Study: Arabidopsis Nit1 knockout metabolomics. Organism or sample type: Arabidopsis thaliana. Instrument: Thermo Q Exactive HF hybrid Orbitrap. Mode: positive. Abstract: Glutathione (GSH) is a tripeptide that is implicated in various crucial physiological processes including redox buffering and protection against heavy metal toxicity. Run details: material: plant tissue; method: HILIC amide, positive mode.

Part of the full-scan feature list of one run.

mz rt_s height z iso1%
296.0979 582 2.1e6 - -
290.0985 582 9.9e5 - -
401.0612 583 1.1e6 - -
258.1451 583 1.0e6 2 26
273.1433 583 1.2e6 2 28
521.0672 584 7.3e6 1 15
130.0500 584 6.9e6 - -
207.0055 584 6.3e6 1 6
310.1135 584 2.2e6 1 14
109.0285 584 1.7e6 1 5
444.1034 584 1.3e6 - -
455.1510 584 1.1e6 1 16
306.0951 584 1.0e6 - -
260.0533 584 9.6e5 - -
502.1164 584 6.6e6 1 19
277.1397 584 4.6e6 1 12
295.1139 584 3.8e6 1 17
268.1030 584 1.8e6 1 14
235.0927 584 1.6e6 - -
293.0982 584 1.4e6 - -
248.1243 584 1.3e6 - -
306.6541 584 1.3e6 - -
374.1297 585 6.0e6 1 19
74.0965 585 2.0e6 - -
200.0320 585 1.8e6 - -
595.1040 585 2.1e6 1 18
293.1168 585 1.6e6 - -
310.1330 585 1.2e6 - -
185.0768 585 7.7e6 - -
258.1104 585 2.2e6 - -
380.1321 585 1.3e6 - -
83.7666 585 1.2e6 - -
205.1184 585 9.7e5 - -
308.0769 585 9.7e5 2 22
304.1617 586 2.6e6 1 16
251.1668 587 1.1e6 2 23
100.0758 587 7.4e6 - -
251.1603 587 2.1e6 1 11
301.6543 587 9.8e5 2 34
233.1247 588 1.5e6 1 5
265.1396 588 1.3e6 - -
74.0965 588 2.1e6 - -
272.0727 588 1.9e6 - -
309.1658 588 1.6e6 1 10
279.1553 588 1.1e6 - -
84.0445 589 2.2e6 - -
74.0601 589 2.1e6 - -
246.2179 589 1.2e6 - -
223.0750 589 1.2e6 - -
662.2145 589 1.8e6 1 28
118.0652 589 1.7e6 - -
74.0965 589 2.2e6 - -
130.0500 590 6.9e6 - -
207.0978 590 1.8e6 - -
144.0657 590 5.1e6 1 7
168.0657 590 4.6e6 1 10
133.0279 590 3.9e6 - -
96.0445 590 2.1e6 - -
126.0551 590 1.9e6 - -
608.0896 590 1.9e6 1 20
248.0220 590 1.0e6 - -
100.0758 591 7.0e6 - -
262.1401 591 2.9e6 1 11
290.1463 591 1.5e6 - -
98.0602 591 9.9e5 - -
251.1603 592 1.5e6 1 13
130.0500 593 7.3e6 - -
187.0004 593 3.7e6 1 4
123.0554 593 2.2e6 - -
148.0605 593 2.1e6 1 7
74.0965 593 2.0e6 - -
289.0492 593 1.7e6 1 12
133.0609 593 1.4e6 - -
240.0717 593 1.2e6 - -
612.1281 593 1.0e6 1 23
128.0707 593 9.9e5 - -
298.1877 593 1.6e6 1 12
100.0758 594 7.3e6 - -
74.0965 594 2.1e6 - -
205.0822 595 3.7e6 1 8
339.1402 595 3.3e6 1 15
323.1089 595 2.8e6 1 13
235.0928 595 2.6e6 1 10
486.1458 595 2.6e6 1 18
84.0445 595 2.5e6 - -
123.0554 595 2.4e6 - -
309.1658 595 1.9e6 1 12
116.0707 595 1.8e6 - -
359.0854 595 1.6e6 1 10
219.0977 595 1.6e6 - -
65.7704 595 1.6e6 - -
308.0914 595 1.1e6 1 22
65.7715 595 9.7e5 - -
220.0819 595 9.6e5 - -
293.6999 595 1.7e6 2 38
118.0864 596 3.5e6 - -
295.1503 597 5.3e6 1 13
84.0445 597 2.1e6 - -
390.0801 597 1.9e6 1 12
100.0758 598 7.3e6 - -
